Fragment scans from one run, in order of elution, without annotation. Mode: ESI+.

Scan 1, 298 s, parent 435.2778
    435.280: 100
    433.256: 43
    433.158: 13
    418.219: 12
    411.228: 14
    410.198: 12
    384.712: 12
    361.182: 11
    348.265: 12
    338.669: 11
    307.194: 11
    303.154: 13
    301.178: 12
    286.139: 14
    276.165: 12
    262.154: 13
    257.093: 12
    253.124: 11
    251.160: 13
    250.186: 11
    245.064: 15
    228.128: 13
    211.147: 13
    185.057: 11
    178.133: 13
    163.150: 11
    139.050: 35
    105.065: 11

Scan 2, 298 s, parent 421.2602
    421.263: 100
    419.272: 14
    419.228: 15
    403.257: 15
    398.131: 11
    396.230: 12
    324.219: 13
    282.108: 17
    275.183: 17
    273.193: 11
    262.092: 11
    257.157: 11
    249.147: 11
    247.208: 12
    245.112: 11
    232.098: 11
    227.128: 14
    222.134: 12
    209.045: 12
    189.159: 12
    171.100: 12
    169.079: 14
    143.106: 11
    139.050: 20
    125.027: 12
    122.045: 13
    95.084: 12
    93.074: 13

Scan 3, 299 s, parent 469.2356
    469.238: 100
    467.261: 62
    453.266: 25
    453.018: 27
    451.301: 28
    449.300: 32
    435.283: 27
    431.183: 30
    422.670: 28
    419.176: 27
    341.210: 25
    313.131: 32
    301.143: 25
    269.017: 32
    264.121: 32
    260.129: 31
    227.053: 29
    221.112: 25
    189.089: 24
    184.107: 26
    183.103: 38
    173.079: 25
    171.164: 27
    171.076: 27
    160.074: 25
    152.036: 32
    137.102: 25
    85.029: 27

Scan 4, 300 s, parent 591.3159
    591.310: 100
    589.318: 49
    589.294: 44
    573.356: 52
    564.854: 46
    555.306: 62
    504.718: 41
    491.266: 48
    442.726: 49
    375.182: 57
    333.699: 49
    311.199: 49
    301.104: 44
    297.168: 49
    284.228: 43
    261.055: 44
    247.064: 46
    219.067: 50
    215.132: 45
    209.056: 46
    193.123: 41
    189.100: 40
    187.115: 44
    183.149: 46
    175.142: 40
    173.132: 41
    139.110: 44
    127.126: 44

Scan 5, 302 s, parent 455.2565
    453.278: 100
    452.358: 60
    443.725: 66
    439.122: 62
    434.872: 62
    413.225: 82
    397.735: 74
    379.221: 80
    375.260: 76
    359.176: 62
    337.052: 68
    312.663: 94
    299.925: 60
    297.114: 66
    295.154: 60
    271.142: 72
    249.104: 64
    247.131: 62
    236.093: 84
    210.089: 60
    205.042: 62
    197.118: 70
    188.038: 60
    179.070: 58
    176.066: 78
    151.076: 66
    123.117: 58
    110.032: 68

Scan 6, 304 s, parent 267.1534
    265.138: 50
    252.149: 43
    251.808: 31
    251.209: 95
    250.964: 29
    249.210: 33
    249.185: 100
    235.087: 43
    234.029: 26
    233.185: 57
    231.028: 57
    230.197: 59
    211.077: 64
    209.143: 38
    209.123: 55
    207.829: 59
    207.100: 69
    205.196: 55
    146.046: 98
    135.084: 69

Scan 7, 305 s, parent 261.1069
    261.106: 100
    257.071: 22
    251.110: 31
    250.094: 30
    245.177: 20
    244.184: 17
    243.133: 20
    242.156: 9
    225.178: 21
    219.067: 13
    213.250: 20
    205.082: 32
    175.103: 19
    143.094: 31
    139.047: 6
    123.077: 17
    113.065: 26
    106.076: 19
    97.104: 13

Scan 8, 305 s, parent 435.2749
    435.279: 100
    433.258: 38
    433.215: 26
    417.270: 32
    337.175: 20
    331.195: 17
    321.135: 18
    277.206: 20
    275.203: 19
    267.149: 26
    261.138: 24
    229.137: 21
    225.059: 19
    223.123: 18
    205.119: 32
    196.144: 21
    191.111: 19
    163.114: 18
    152.118: 20
    143.089: 24
    139.050: 16
    133.126: 23
    121.090: 19
    121.057: 18
    121.042: 20
    113.099: 18
    111.110: 17
    101.026: 17

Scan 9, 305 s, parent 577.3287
    577.327: 100
    575.315: 79
    574.315: 26
    558.394: 26
    558.307: 26
    557.378: 29
    479.294: 26
    439.279: 32
    435.238: 28
    414.140: 26
    407.263: 26
    401.225: 37
    399.185: 25
    365.194: 27
    361.201: 30
    341.133: 25
    335.186: 34
    303.204: 25
    243.189: 34
    237.082: 29
    234.080: 26
    231.089: 29
    205.156: 27
    201.063: 30
    121.038: 28
    113.067: 28
    107.087: 25
    96.053: 25

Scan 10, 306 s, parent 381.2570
    381.262: 100
    379.240: 9
    379.205: 9
    361.271: 7
    360.142: 9
    343.355: 6
    337.264: 8
    337.176: 6
    335.220: 6
    322.157: 7
    279.209: 6
    265.135: 8
    254.304: 8
    252.070: 7
    251.176: 7
    233.155: 6
    229.089: 7
    210.146: 6
    201.125: 6
    183.133: 6
    171.115: 7
    155.069: 6
    145.102: 7
    139.115: 7
    125.093: 6
    123.044: 7
    117.055: 6
    109.060: 7

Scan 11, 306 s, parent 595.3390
    595.346: 100
    593.332: 34
    574.614: 12
    565.297: 11
    537.252: 13
    534.228: 15
    511.786: 13
    458.247: 12
    450.715: 14
    417.185: 13
    407.231: 17
    405.210: 18
    400.276: 22
    399.722: 14
    366.142: 12
    352.193: 14
    275.140: 12
    251.119: 14
    249.147: 11
    249.113: 12
    232.046: 16
    227.127: 18
    217.126: 11
    209.114: 11
    156.093: 12
    125.105: 12
    115.038: 12
    101.059: 12

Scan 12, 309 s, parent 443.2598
    443.260: 100
    441.721: 16
    416.254: 16
    387.310: 18
    372.253: 20
    371.178: 16
    366.203: 23
    335.653: 23
    329.092: 16
    327.231: 17
    322.321: 17
    291.130: 16
    263.096: 16
    262.099: 15
    261.142: 17
    259.196: 21
    250.731: 17
    250.120: 21
    249.182: 16
    240.235: 20
    227.132: 33
    227.087: 24
    225.115: 16
    195.099: 23
    193.129: 19
    190.166: 20
    171.089: 16
    99.076: 20

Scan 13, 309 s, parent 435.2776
    433.259: 26
    433.219: 21
    419.283: 33
    418.280: 37
    417.279: 100
    399.262: 23
    380.692: 24
    363.195: 19
    359.175: 22
    320.903: 20
    310.767: 20
    307.155: 21
    302.101: 20
    274.078: 23
    267.152: 18
    251.245: 18
    233.082: 18
    232.095: 18
    215.159: 28
    200.110: 22
    195.027: 18
    183.100: 18
    139.053: 18
    127.112: 38
    122.039: 21
    121.039: 64
    99.048: 24
    95.085: 23

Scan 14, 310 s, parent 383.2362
    383.239: 100
    381.265: 80
    381.215: 78
    381.188: 25
    366.279: 23
    362.671: 31
    333.915: 24
    321.228: 22
    319.186: 22
    301.088: 22
    267.097: 21
    263.077: 23
    257.097: 24
    255.942: 29
    255.086: 34
    230.943: 28
    225.109: 24
    224.077: 29
    193.120: 24
    191.230: 24
    185.127: 22
    181.125: 34
    170.121: 34
    165.091: 33
    146.102: 21
    141.089: 30
    123.069: 24
    101.060: 28

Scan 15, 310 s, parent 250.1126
    250.114: 100
    245.955: 16
    245.106: 23
    245.073: 32
    239.110: 36
    238.132: 27
    232.180: 15
    227.054: 19
    225.968: 17
    215.144: 23
    215.097: 17
    183.079: 41
    181.063: 19
    153.980: 10
    151.073: 18
    149.097: 19
    141.045: 28
    119.082: 13
    117.068: 17

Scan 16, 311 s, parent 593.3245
    591.406: 48
    591.349: 87
    591.305: 100
    590.341: 56
    570.416: 40
    493.233: 56
    437.156: 51
    400.248: 41
    387.099: 41
    351.977: 40
    349.212: 41
    337.225: 40
    323.215: 44
    317.168: 40
    289.108: 39
    283.157: 40
    282.118: 39
    281.182: 39
    271.119: 55
    253.203: 45
    247.129: 54
    225.115: 41
    217.144: 43
    212.082: 39
    193.121: 43
    191.084: 39
    176.113: 56
    155.109: 70

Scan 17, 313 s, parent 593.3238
    593.329: 100
    591.366: 31
    591.325: 27
    496.234: 27
    425.224: 24
    421.267: 24
    407.261: 23
    407.209: 24
    406.183: 24
    373.195: 23
    369.182: 23
    356.185: 29
    346.206: 24
    298.154: 32
    279.179: 27
    276.195: 26
    259.212: 23
    253.140: 27
    247.046: 23
    239.125: 26
    235.105: 27
    230.145: 24
    229.131: 32
    221.180: 23
    161.096: 27
    139.080: 30
    137.059: 40
    97.106: 24

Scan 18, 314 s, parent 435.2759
    433.290: 29
    433.248: 16
    433.220: 16
    426.170: 14
    419.276: 20
    419.185: 12
    418.276: 35
    417.274: 90
    401.301: 13
    388.181: 15
    367.187: 12
    274.144: 16
    245.064: 13
    240.228: 15
    225.107: 16
    221.118: 14
    219.141: 14
    203.062: 15
    187.148: 16
    174.074: 14
    169.097: 14
    154.975: 14
    141.129: 16
    139.045: 23
    124.113: 12
    122.037: 12
    121.040: 100
    111.121: 13

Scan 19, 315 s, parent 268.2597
    268.261: 100
    260.146: 10
    251.208: 12
    251.164: 15
    251.085: 8
    249.182: 10
    246.780: 8
    241.051: 12
    231.050: 13
    229.148: 20
    225.107: 11
    221.136: 13
    215.060: 9
    205.085: 10
    195.177: 8
    177.958: 12
    177.125: 11
    167.106: 9
    165.089: 9
    161.134: 14
    157.172: 12
    155.065: 8
    147.076: 11
    144.065: 12
    131.091: 17
    130.133: 9
    130.074: 13
    109.102: 11

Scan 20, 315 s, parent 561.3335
    559.326: 100
    559.246: 40
    527.283: 44
    465.274: 68
    461.262: 56
    445.260: 53
    442.057: 40
    425.271: 43
    419.238: 48
    405.132: 43
    389.301: 40
    375.129: 42
    361.182: 40
    347.222: 49
    335.222: 60
    331.186: 44
    326.166: 45
    321.208: 56
    284.162: 55
    282.148: 43
    227.135: 39
    207.143: 44
    207.102: 39
    204.068: 43
    203.145: 40
    167.068: 40
    107.081: 39
    99.078: 47

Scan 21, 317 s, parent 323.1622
    323.167: 100
    321.200: 33
    305.250: 18
    303.200: 19
    296.178: 21
    295.243: 24
    284.190: 19
    267.147: 17
    259.176: 20
    259.110: 17
    241.098: 20
    230.131: 24
    226.184: 21
    219.080: 18
    217.121: 20
    215.110: 17
    184.086: 20
    182.081: 19
    176.085: 19
    169.097: 18
    166.135: 23
    157.035: 20
    155.080: 17
    151.078: 32
    147.826: 17
    108.071: 19
    108.054: 17
    107.047: 22

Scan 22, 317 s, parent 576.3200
    574.342: 56
    573.343: 41
    573.332: 46
    567.326: 44
    557.328: 54
    555.357: 39
    499.228: 38
    494.293: 40
    417.980: 40
    381.183: 40
    335.214: 49
    333.170: 69
    323.202: 44
    315.151: 41
    265.107: 40
    263.072: 41
    261.204: 38
    245.136: 47
    241.116: 38
    227.133: 42
    223.062: 36
    209.083: 45
    189.113: 100
    172.107: 36
    167.068: 44
    161.094: 47
    113.061: 39
    95.072: 38

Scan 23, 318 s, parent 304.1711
    297.159: 16
    279.063: 22
    275.118: 17
    262.180: 18
    249.227: 19
    244.225: 21
    240.100: 16
    230.118: 15
    225.128: 15
    221.234: 17
    215.121: 18
    211.063: 19
    203.057: 13
    193.121: 15
    187.126: 15
    182.043: 15
    175.103: 19
    169.122: 20
    163.099: 23
    141.081: 15
    138.935: 16
    137.056: 24
    121.101: 14
    114.067: 22
    113.082: 17
    113.061: 100
    97.096: 24
    97.065: 26

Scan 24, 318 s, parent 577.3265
    575.388: 46
    575.285: 83
    561.311: 41
    558.330: 63
    557.339: 100
    519.283: 48
    504.263: 54
    463.263: 39
    461.247: 57
    452.193: 47
    403.247: 46
    389.222: 39
    388.246: 59
    355.337: 51
    333.177: 44
    327.185: 38
    321.192: 39
    313.202: 56
    293.166: 63
    277.142: 41
    245.135: 54
    237.098: 39
    225.143: 39
    208.076: 54
    201.137: 41
    196.113: 38
    171.104: 44
    87.052: 46

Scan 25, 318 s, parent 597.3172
    597.326: 100
    595.361: 66
    594.345: 23
    592.370: 26
    585.334: 25
    572.784: 32
    426.479: 23
    426.208: 22
    407.200: 21
    393.240: 33
    373.173: 24
    360.185: 31
    342.183: 34
    295.195: 26
    277.120: 22
    271.136: 23
    267.119: 22
    245.140: 21
    230.974: 26
    226.178: 21
    203.057: 20
    199.098: 27
    195.136: 27
    195.114: 23
    191.027: 20
    169.079: 24
    143.111: 34
    141.088: 20

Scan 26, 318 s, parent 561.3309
    561.338: 100
    559.322: 39
    535.727: 32
    526.662: 29
    465.782: 26
    421.260: 48
    399.238: 29
    389.246: 27
    378.233: 27
    371.183: 25
    365.069: 25
    348.214: 25
    345.203: 29
    343.171: 26
    337.202: 29
    327.104: 26
    321.200: 25
    304.161: 29
    276.153: 25
    246.143: 29
    227.142: 41
    227.095: 36
    223.151: 26
    213.111: 40
    197.130: 25
    184.068: 26
    175.108: 28
    157.085: 24

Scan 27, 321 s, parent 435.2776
    418.275: 100
    417.283: 90
    416.251: 59
    409.150: 54
    404.167: 52
    401.233: 54
    375.210: 44
    355.205: 44
    349.199: 44
    320.269: 48
    312.138: 59
    306.144: 56
    303.203: 46
    263.077: 48
    257.142: 56
    233.116: 59
    225.113: 51
    220.056: 46
    217.138: 52
    205.096: 61
    182.078: 52
    181.088: 44
    173.111: 52
    155.144: 57
    139.118: 48
    139.049: 54
    131.086: 59
    121.038: 95

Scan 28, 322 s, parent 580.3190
    577.343: 11
    561.326: 12
    535.223: 12
    527.241: 11
    436.214: 13
    426.206: 18
    420.258: 11
    417.157: 14
    364.220: 13
    363.206: 14
    363.123: 12
    347.177: 11
    339.119: 11
    338.107: 32
    337.104: 100
    329.100: 14
    268.155: 21
    267.155: 19
    265.104: 25
    254.097: 11
    250.186: 11
    249.037: 12
    241.106: 11
    204.108: 14
    165.126: 11
    137.133: 11
    122.032: 11
    109.067: 12

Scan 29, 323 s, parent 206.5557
    204.052: 6
    202.022: 5
    198.014: 7
    197.012: 21
    196.130: 4
    195.048: 7
    186.052: 6
    182.059: 6
    180.004: 6
    179.005: 12
    178.125: 6
    162.134: 7
    160.990: 7
    137.011: 6
    128.121: 7
    106.036: 12
    105.034: 100
    81.036: 7

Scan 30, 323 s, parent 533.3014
    533.307: 100
    531.369: 76
    531.275: 65
    531.240: 63
    515.314: 57
    507.506: 49
    382.178: 49
    378.666: 48
    356.170: 49
    349.201: 65
    339.220: 76
    339.135: 48
    337.102: 70
    334.096: 56
    321.132: 51
    315.108: 56
    313.163: 49
    279.140: 52
    275.193: 59
    275.124: 73
    273.778: 52
    240.232: 51
    236.181: 52
    215.132: 51
    208.142: 54
    200.121: 56
    139.073: 52
    133.100: 59

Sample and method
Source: Homo sapiens
Instrument: maXis
Study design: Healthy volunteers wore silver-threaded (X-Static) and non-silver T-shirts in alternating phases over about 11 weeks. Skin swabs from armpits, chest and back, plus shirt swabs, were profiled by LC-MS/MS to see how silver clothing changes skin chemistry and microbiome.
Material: skin swab, upper back
Method: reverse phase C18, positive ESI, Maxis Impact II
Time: Week 4
Clinical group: healthy
Title: Lululemon clothes study
Accession: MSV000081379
